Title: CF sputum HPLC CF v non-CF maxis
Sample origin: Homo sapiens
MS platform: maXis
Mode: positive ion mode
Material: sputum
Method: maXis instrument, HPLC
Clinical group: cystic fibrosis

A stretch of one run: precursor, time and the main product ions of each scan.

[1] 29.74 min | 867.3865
455.1679  0.13
454.1702  0.34
453.1679  1.00

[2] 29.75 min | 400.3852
340.3522  0.04
312.2975  0.27
311.2931  1.00
184.0725  0.16
95.0853  0.04

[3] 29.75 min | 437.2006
408.1974  0.07
407.1801  0.09
376.2826  0.08
372.3438  0.07
346.3138  0.07
304.1290  0.42
303.1191  1.00
259.0923  0.10
246.9231  0.07
243.0985  0.09
231.0900  0.07
229.0844  0.07
184.0733  0.12
169.0489  0.12
157.0686  0.08
156.0802  0.06
120.0896  0.06
113.0608  0.06

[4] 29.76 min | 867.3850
455.1656  0.16
454.1687  0.36
453.1669  1.00

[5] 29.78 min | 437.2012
435.2466  0.07
407.1761  0.09
324.8288  0.07
304.1217  0.19
303.2696  0.07
303.1187  1.00
259.0989  0.12
211.0559  0.07
189.1255  0.07
185.1601  0.07
184.0685  0.11
175.0410  0.08
165.9993  0.07
164.0684  0.07
157.1151  0.08
126.0469  0.07
125.0978  0.07
119.0852  0.07

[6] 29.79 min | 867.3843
455.1686  0.12
454.1701  0.27
453.1676  1.00

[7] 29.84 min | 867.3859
455.1673  0.11
454.1694  0.25
453.1661  1.00

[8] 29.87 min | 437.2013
383.8795  0.06
363.2693  0.07
341.3738  0.08
326.0878  0.06
320.2230  0.06
305.1227  0.10
304.1252  0.18
303.1191  1.00
300.3168  0.05
283.2665  0.05
232.0218  0.06
229.0875  0.05
169.0435  0.14
168.0111  0.07
157.0610  0.08
139.0487  0.05
137.0189  0.05
112.0505  0.06

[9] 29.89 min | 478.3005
339.2856  0.18
338.2796  0.23
337.2727  1.00
307.2795  0.09
306.2767  0.17
263.2360  0.12
184.0763  0.22
179.1738  0.12
161.1282  0.10
149.1329  0.10
142.9438  0.09
135.1145  0.11
133.0972  0.08
123.1154  0.19
121.1015  0.12
109.0992  0.09
107.0848  0.10
95.0872  0.10

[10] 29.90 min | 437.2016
416.9688  0.07
408.2901  0.06
371.1825  0.07
304.1230  0.19
303.1206  1.00
299.3150  0.06
293.9869  0.07
281.1926  0.07
259.0994  0.09
229.0920  0.08
217.0509  0.07
203.0293  0.07
202.9783  0.06
169.0461  0.16
138.0378  0.08
135.0849  0.08
132.0954  0.08
115.0760  0.06

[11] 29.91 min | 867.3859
456.1707  0.05
455.1713  0.12
454.1699  0.29
453.1674  1.00

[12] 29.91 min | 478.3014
340.2972  0.11
339.2901  0.17
338.2784  0.37
337.2719  1.00
306.2785  0.09
263.2372  0.13
203.1766  0.07
184.0741  0.22
182.0783  0.09
175.1447  0.12
135.1150  0.13
129.0874  0.07
125.0981  0.07
123.1158  0.11
123.0781  0.10
119.0842  0.07
109.1036  0.11
95.0832  0.07

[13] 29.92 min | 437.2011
434.9692  0.08
427.7021  0.07
419.2536  0.09
410.3295  0.07
320.2624  0.07
309.1249  0.07
304.1245  0.25
303.1213  1.00
273.1103  0.07
259.0950  0.12
240.8874  0.10
237.1100  0.07
229.0817  0.16
155.0067  0.07
145.0122  0.07
125.0179  0.07
119.0808  0.12
113.0186  0.08

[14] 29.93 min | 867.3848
455.1691  0.17
454.1706  0.27
453.1672  1.00

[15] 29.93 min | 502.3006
438.1918  0.22
437.1918  0.94
363.2857  0.19
362.2760  0.24
361.2732  1.00
338.2779  0.20
337.2754  0.30
164.0102  0.16
145.0999  0.19
137.1349  0.22
131.0851  0.18
129.0555  0.17
121.0974  0.17
120.9667  0.22
119.0857  0.32
109.1026  0.17
105.0707  0.14
97.0631  0.16

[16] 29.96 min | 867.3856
455.1675  0.11
454.1694  0.27
453.1678  1.00

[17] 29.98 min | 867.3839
455.1685  0.11
454.1692  0.33
453.1678  1.00

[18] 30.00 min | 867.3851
456.1703  0.08
455.1681  0.11
454.1705  0.29
453.1670  1.00

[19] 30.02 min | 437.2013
435.2278  0.06
406.4041  0.05
391.1788  0.05
304.1251  0.15
303.1201  1.00
299.3086  0.07
277.0175  0.05
259.0905  0.12
245.1115  0.05
199.0742  0.05
169.0447  0.10
155.0363  0.05
144.0346  0.06
135.0780  0.05
134.9832  0.05
120.0925  0.05
101.0622  0.06
95.0853  0.05

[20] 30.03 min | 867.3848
455.1673  0.14
454.1708  0.26
453.1687  1.00

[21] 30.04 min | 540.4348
512.1586  0.05
439.2170  0.05
417.2977  0.05
337.2749  0.11
298.1753  0.06
297.1691  0.16
297.1143  0.06
288.2902  0.10
271.2828  0.31
270.2776  1.00
256.2597  0.05
197.0802  0.12
184.0716  0.08
169.0842  0.20
158.0886  0.05
155.1090  0.07
146.9828  0.12
102.0901  0.04

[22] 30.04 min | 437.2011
304.1240  0.15
303.1199  1.00
260.0906  0.05
259.0906  0.12
203.0292  0.04
169.0474  0.05
119.0853  0.08

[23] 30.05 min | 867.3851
455.1674  0.12
454.1710  0.26
453.1677  1.00

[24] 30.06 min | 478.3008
339.2863  0.24
338.2779  0.32
337.2750  1.00
306.2755  0.16
263.2367  0.15
198.0540  0.11
181.1593  0.14
173.0190  0.09
145.0624  0.09
137.1318  0.15
137.0957  0.15
125.0996  0.11
123.1208  0.14
121.1021  0.16
119.0866  0.12
109.0994  0.15
95.0872  0.17
51.9445  0.11

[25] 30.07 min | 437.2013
304.1207  0.26
303.1196  1.00
273.1035  0.04
259.0936  0.11
243.1079  0.04
231.0980  0.05
229.0830  0.06
184.0750  0.05
169.0459  0.09
135.0814  0.04
124.9962  0.05
120.0901  0.06
119.0824  0.06
108.0876  0.04

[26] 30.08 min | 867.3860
455.1683  0.11
454.1703  0.26
453.1671  1.00

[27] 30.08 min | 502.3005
457.2457  0.18
437.1926  1.00
362.2747  0.13
361.2727  0.22
337.2720  0.29
264.2636  0.16
203.1782  0.15
164.0081  0.15
158.9635  0.19
157.1005  0.12
131.0850  0.13
129.0556  0.24
123.0805  0.11
121.1003  0.12
120.9656  0.25
119.0863  0.36
109.1002  0.15
91.0530  0.12

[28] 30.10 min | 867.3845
455.1671  0.12
454.1703  0.30
453.1675  1.00

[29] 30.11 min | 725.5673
668.4740  0.13
667.4828  0.29
666.4836  1.00
543.4830  0.15
542.4892  0.57
477.1262  0.08
440.2091  0.08
438.1982  0.21
437.1947  0.49
356.6645  0.08
312.3605  0.18
225.9388  0.08
184.0797  0.19
147.1170  0.10
146.9821  0.13
135.0826  0.10
134.1023  0.09
119.0857  0.10

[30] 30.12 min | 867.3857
455.1685  0.10
454.1700  0.29
453.1679  1.00

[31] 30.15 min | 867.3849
455.1693  0.11
454.1703  0.28
453.1676  1.00

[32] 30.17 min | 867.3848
455.1687  0.11
454.1707  0.20
453.1674  1.00

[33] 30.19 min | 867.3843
455.1675  0.14
454.1718  0.30
453.1672  1.00

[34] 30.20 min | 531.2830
390.3260  0.05
389.3132  0.06
387.2876  0.09
263.1285  0.11
240.0980  0.05
187.9790  0.05
150.1394  0.05
135.0819  0.08
134.0673  0.09
133.0647  0.33
120.0884  0.15
119.0852  1.00
119.0542  0.08
117.0729  0.05
111.0456  0.10
107.0884  0.05
104.0621  0.05
93.0702  0.05

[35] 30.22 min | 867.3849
455.1684  0.13
454.1711  0.28
453.1675  1.00

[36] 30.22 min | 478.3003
338.2761  0.20
337.2725  1.00
264.2397  0.07
263.2412  0.11
184.0726  0.11
163.1501  0.09
161.1335  0.15
147.1157  0.15
139.1167  0.09
137.1296  0.08
133.1035  0.07
125.0912  0.08
123.1161  0.07
121.1010  0.11
109.1028  0.15
96.0864  0.09
95.0852  0.15
91.0525  0.07

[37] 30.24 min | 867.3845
455.1681  0.14
454.1700  0.24
453.1673  1.00

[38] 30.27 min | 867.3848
456.1689  0.04
455.1703  0.10
454.1704  0.25
453.1684  1.00

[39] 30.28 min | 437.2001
431.1379  0.13
419.2617  0.12
361.2866  0.13
304.1136  0.33
303.1192  1.00
289.1392  0.13
288.1001  0.14
268.2691  0.13
260.0906  0.13
259.0945  0.20
243.0986  0.12
237.1375  0.11
229.0756  0.13
198.9999  0.11
184.9845  0.11
175.0437  0.11
169.0358  0.15
136.0827  0.13

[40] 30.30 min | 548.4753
548.4685  0.73
546.2548  0.04
505.2160  0.06
385.2763  0.05
331.2204  0.04
305.2076  0.05
291.1949  0.05
288.2885  0.07
272.2875  0.04
271.2831  0.36
270.2784  1.00
260.9377  0.04
220.1798  0.09
219.1728  0.48
184.0692  0.05
164.0090  0.11

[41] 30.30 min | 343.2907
341.2969  0.09
283.2700  0.09
270.2951  0.10
266.9974  0.09
265.2749  0.13
265.0680  0.09
264.2702  0.43
262.2561  0.10
240.2326  0.13
185.0734  0.08
185.0493  0.08
184.0740  1.00
180.0878  0.08
179.9704  0.08
173.0634  0.09
125.0001  0.13
123.0605  0.10
115.9756  0.09

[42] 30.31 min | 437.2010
362.2584  0.24
304.1228  0.39
303.1178  1.00
264.2729  0.21
259.0978  0.31
242.2624  0.19
235.1729  0.22
229.0485  0.20
215.0520  0.21
183.9772  0.19
179.1073  0.20
176.0764  0.22
175.1095  0.22
169.0435  0.20
158.0486  0.25
123.0715  0.19
123.0031  0.19
120.0902  0.19

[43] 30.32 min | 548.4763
505.2266  0.11
485.1975  0.06
407.2549  0.19
385.2714  0.11
305.2095  0.19
288.2896  0.06
272.2816  0.08
271.2815  0.11
270.2783  1.00
220.1815  0.06
219.1750  0.30
186.0781  0.05
184.0758  0.10
167.9783  0.09
164.0074  0.19
120.9660  0.10
119.0857  0.05
109.1028  0.06

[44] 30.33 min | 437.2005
419.2617  0.23
373.2615  0.20
367.8195  0.20
362.2396  0.20
337.1353  0.20
331.2313  0.21
305.1250  0.22
304.1239  0.75
303.1216  1.00
274.0178  0.22
244.0947  0.24
230.0667  0.23
229.0847  0.31
204.0248  0.19
177.0803  0.25
157.1003  0.19
122.9833  0.20
102.0922  0.24

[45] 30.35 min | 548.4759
546.2596  0.11
505.2323  0.14
503.2041  0.07
408.2535  0.13
407.2561  0.13
385.2700  0.11
288.2845  0.11
272.2822  0.07
271.2823  0.17
270.2788  1.00
220.1796  0.22
219.1725  0.55
184.0724  0.18
167.9798  0.15
164.0087  0.19
131.0837  0.08
120.9670  0.16
107.0854  0.12

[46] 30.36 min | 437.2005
435.2585  0.10
304.1267  0.20
303.1693  0.14
303.1195  1.00
282.2803  0.12
269.0609  0.11
259.0896  0.17
233.9458  0.17
233.1619  0.12
231.0899  0.16
184.0758  0.11
179.0354  0.12
174.9884  0.15
169.0522  0.11
169.0125  0.14
138.9807  0.15
95.0892  0.15

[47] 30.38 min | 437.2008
437.1945  1.00
419.2599  0.04
391.2769  0.04
326.2350  0.03
322.1826  0.03
305.1263  0.03
304.1279  0.06
303.1830  0.04
303.1186  0.25
284.0400  0.04
259.0995  0.09
256.9131  0.04
235.9203  0.04
173.0162  0.04
170.9929  0.04
169.0408  0.03
153.9884  0.04
107.0895  0.04

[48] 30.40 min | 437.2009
377.1748  0.13
375.2460  0.15
332.2197  0.16
304.1274  0.25
303.1190  1.00
295.1026  0.17
272.3090  0.16
264.2819  0.18
259.0918  0.20
208.0829  0.18
201.0848  0.20
178.0446  0.17
169.0422  0.15
166.0634  0.15
156.0877  0.15
144.0251  0.15
116.0548  0.15

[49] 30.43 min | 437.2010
399.9330  0.11
335.1250  0.09
334.8339  0.09
305.1190  0.11
304.1201  0.14
303.1212  1.00
301.1062  0.10
261.1034  0.09
259.0915  0.31
170.0531  0.09
167.0435  0.09
163.0083  0.10
157.0878  0.11
137.0957  0.09
124.9978  0.16
119.0844  0.09
118.9794  0.09
109.1028  0.10

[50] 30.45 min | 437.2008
435.2800  0.10
417.2610  0.08
304.1210  0.15
303.1214  1.00
302.0211  0.08
299.2668  0.09
296.0493  0.08
288.9971  0.07
238.1365  0.07
228.0776  0.07
227.1448  0.09
199.0629  0.08
184.9871  0.09
169.0512  0.08
169.0202  0.07
144.0250  0.09
119.0835  0.09
107.0874  0.07

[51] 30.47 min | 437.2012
396.0580  0.16
310.0973  0.14
305.1243  0.14
304.1274  0.23
303.1198  1.00
293.2033  0.16
265.2654  0.15
260.1130  0.15
259.0933  0.42
219.0383  0.14
197.1573  0.16
196.9340  0.14
184.0737  0.23
183.0050  0.14
159.0751  0.15
137.0166  0.15
135.0965  0.21
119.0832  0.14

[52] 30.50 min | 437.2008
378.1749  0.13
335.1142  0.13
310.1954  0.13
304.1741  0.13
304.1222  0.37
303.1203  1.00
283.7856  0.14
275.1148  0.13
271.0933  0.14
259.0944  0.14
229.0816  0.32
203.1766  0.14
189.0091  0.16
184.0712  0.20
176.9935  0.15
175.0096  0.14
161.0900  0.13
96.0883  0.14

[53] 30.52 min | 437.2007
437.1942  1.00
434.0698  0.04
305.1309  0.04
304.1244  0.10
303.1190  0.24
259.0993  0.10
240.0950  0.04
239.1563  0.04
198.9284  0.04
185.0801  0.04
165.9866  0.04
164.9841  0.03
163.9998  0.03
161.0824  0.03
159.9665  0.06
155.0661  0.04
130.0832  0.04
58.9142  0.04

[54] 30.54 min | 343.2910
341.2491  0.08
325.3739  0.08
298.2531  0.10
265.2711  0.16
264.2691  0.66
257.2654  0.08
256.2639  0.07
240.2345  0.14
225.1059  0.07
184.0736  1.00
163.0337  0.09
157.0953  0.08
146.9555  0.08
124.9986  0.15
116.0539  0.07
107.0854  0.12
107.0525  0.07
106.0644  0.18

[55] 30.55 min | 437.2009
437.1945  1.00
327.1407  0.04
305.2291  0.04
305.1284  0.05
304.1272  0.04
303.1196  0.46
260.1162  0.05
259.0917  0.04
237.1007  0.05
236.0151  0.05
229.0809  0.05
203.0887  0.05
200.0543  0.05
169.0448  0.04
164.9023  0.05
158.9748  0.05
157.0604  0.05
155.0710  0.04

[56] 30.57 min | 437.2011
364.3007  0.17
347.2061  0.16
345.1567  0.15
335.1941  0.21
318.1876  0.15
304.1171  0.38
303.1209  1.00
285.1166  0.15
280.2663  0.14
261.1207  0.13
207.9853  0.13
192.9975  0.13
184.0729  0.13
181.0789  0.13
172.9994  0.14
169.0434  0.23
153.9983  0.14
119.0835  0.16

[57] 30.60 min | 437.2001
437.1940  1.00
358.8569  0.04
346.0291  0.05
335.2306  0.04
303.1196  0.28
290.9404  0.04
264.2636  0.07
259.0929  0.06
235.0875  0.05
184.8763  0.05
178.0578  0.05
176.0025  0.05
163.1073  0.05
157.0938  0.05
133.0591  0.04
120.0923  0.04
99.0437  0.04
97.1005  0.04

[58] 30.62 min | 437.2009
434.2518  0.11
331.2166  0.11
325.2375  0.11
304.1275  0.16
303.1203  1.00
279.0694  0.11
259.0984  0.20
249.1086  0.11
227.0668  0.13
221.0732  0.10
195.0219  0.12
185.0736  0.11
183.0668  0.11
149.0209  0.12
137.0840  0.11
135.0040  0.11
106.0653  0.11
104.1067  0.11

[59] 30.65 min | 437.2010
405.2863  0.14
392.3235  0.14
377.1777  0.12
353.1798  0.15
304.1231  0.24
303.1195  1.00
275.9792  0.12
273.0967  0.13
272.9850  0.12
264.2645  0.19
259.0944  0.15
213.1580  0.15
205.0453  0.13
158.0360  0.15
129.0691  0.12
128.9562  0.12
105.0338  0.15
92.0564  0.12

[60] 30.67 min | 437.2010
419.2453  0.12
331.2057  0.16
304.1256  0.12
303.1219  1.00
282.2777  0.14
259.0943  0.14
238.0934  0.17
231.0959  0.17
189.0189  0.21
184.0786  0.20
182.0460  0.18
177.9861  0.17
169.0460  0.19
133.0980  0.16

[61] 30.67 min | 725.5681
667.4886  0.26
666.5641  0.16
666.4836  1.00
542.4868  0.54
522.2530  0.13
468.7986  0.11
438.1945  0.18
437.1974  0.18
361.2674  0.11
339.2905  0.16
311.2575  0.09
226.9511  0.09
219.0676  0.10
199.1834  0.11
185.0745  0.09
184.0722  0.36
146.9785  0.21
107.0853  0.09

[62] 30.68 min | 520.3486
520.3451  0.05
337.2733  0.04
258.1172  0.04
185.0779  0.13
184.0730  1.00
125.0006  0.07
105.1101  0.05
104.1070  0.42

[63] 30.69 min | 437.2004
342.2670  0.22
325.1729  0.24
304.1223  0.50
303.1180  1.00
285.1065  0.24
259.0936  0.30
242.0147  0.27
210.2191  0.24
203.0149  0.21
191.0195  0.26
184.0742  0.43
178.0551  0.24
175.0883  0.24
156.0007  0.22
153.0252  0.20
151.1472  0.21
131.0827  0.21
107.0812  0.20

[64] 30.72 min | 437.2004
437.1946  1.00
367.1902  0.05
304.1198  0.06
303.1226  0.39
281.8127  0.06
267.9140  0.04
264.2623  0.07
259.1229  0.05
241.2513  0.04
225.0162  0.05
184.0768  0.08
176.9849  0.10
170.0322  0.05
169.0488  0.05
158.9996  0.04
139.0369  0.05
125.0076  0.05
110.9755  0.05

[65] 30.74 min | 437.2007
378.7354  0.10
304.1239  0.24
303.1186  1.00
289.8730  0.11
283.1259  0.10
265.1811  0.10
256.1870  0.13
245.0179  0.11
240.0978  0.09
221.1175  0.11
185.0465  0.09
184.0688  0.11
169.0460  0.11
166.0685  0.09
161.9894  0.11
157.0628  0.12
151.0030  0.10
149.0864  0.11

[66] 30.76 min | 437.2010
437.1947  1.00
435.2929  0.03
392.2450  0.03
304.1269  0.10
303.1190  0.27
282.2770  0.03
273.9644  0.03
264.2673  0.02
259.0983  0.05
217.0771  0.03
202.0869  0.03
174.9842  0.03
169.0435  0.09
159.1101  0.03
159.0750  0.03
128.9495  0.03

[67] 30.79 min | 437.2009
377.1779  0.11
304.1266  0.29
303.1226  1.00
287.1210  0.11
282.8853  0.11
229.0815  0.16
224.2505  0.13
212.9869  0.11
185.0106  0.11
184.0759  0.12
176.0024  0.11
174.9148  0.10
169.0481  0.11
167.0127  0.10
163.0717  0.11
145.1007  0.12
120.9698  0.11
98.9824  0.11

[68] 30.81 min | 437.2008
407.9927  0.10
352.3140  0.09
343.1946  0.12
321.1558  0.09
305.1294  0.15
304.1179  0.30
303.1208  1.00
302.1248  0.10
259.0923  0.15
243.1016  0.11
229.0864  0.14
218.0507  0.10
191.9990  0.10
184.0782  0.10
179.1472  0.12
175.0016  0.12
169.0461  0.11
118.9837  0.10

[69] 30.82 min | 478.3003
339.2851  0.20
338.2784  0.30
337.2717  1.00
307.2834  0.11
306.2805  0.44
266.0560  0.08
173.0195  0.15
163.1469  0.08
161.1361  0.08
149.1321  0.13
124.0150  0.09
123.1175  0.14
123.0648  0.08
121.1010  0.10
120.0880  0.08
111.1160  0.08
109.0998  0.13
108.0876  0.08

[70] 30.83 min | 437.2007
405.6788  0.06
374.7569  0.08
317.1493  0.06
304.1252  0.09
303.1204  1.00
282.2669  0.07
273.1048  0.09
259.0941  0.11
243.1030  0.07
234.0461  0.07
229.0824  0.06
184.0708  0.16
173.0215  0.07
169.0468  0.10
145.0169  0.06
144.0202  0.07
135.0802  0.07
107.0104  0.07

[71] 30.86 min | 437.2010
435.2611  0.36
380.3856  0.17
304.1244  0.25
303.1560  0.17
303.1208  1.00
298.2736  0.18
264.2710  0.31
259.0888  0.31
252.1269  0.19
229.0906  0.16
221.8010  0.17
218.0889  0.16
199.0713  0.16
181.0361  0.17
152.1510  0.18
140.1457  0.16
135.0779  0.23
119.0857  0.18

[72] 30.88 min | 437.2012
382.0041  0.14
305.1247  0.16
304.1195  0.48
303.1203  1.00
259.0914  0.18
237.1036  0.14
231.0596  0.13
219.9542  0.13
210.9634  0.13
184.8896  0.14
173.0127  0.16
169.0486  0.26
169.0072  0.12
167.1925  0.13
163.1174  0.12
163.0093  0.15
105.0745  0.14
95.0853  0.15

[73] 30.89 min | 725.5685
725.5597  0.70
668.4929  0.09
667.4830  0.72
666.4808  1.00
543.4962  0.20
542.4876  0.30
522.2616  0.10
518.9657  0.09
502.5036  0.09
438.2025  0.09
437.1916  0.21
339.2920  0.13
310.2340  0.14
184.0719  0.27
181.0895  0.09
146.9812  0.21
117.0915  0.09
60.0580  0.11

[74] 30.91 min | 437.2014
435.2612  0.13
304.1208  0.14
303.1200  1.00
296.2921  0.13
259.0956  0.24
256.0692  0.11
243.0953  0.12
232.0610  0.11
231.1110  0.15
201.0170  0.12
184.8869  0.11
184.0687  0.11
176.9820  0.12
162.9498  0.13
158.9872  0.11
146.9963  0.13
113.0565  0.13
109.1027  0.11
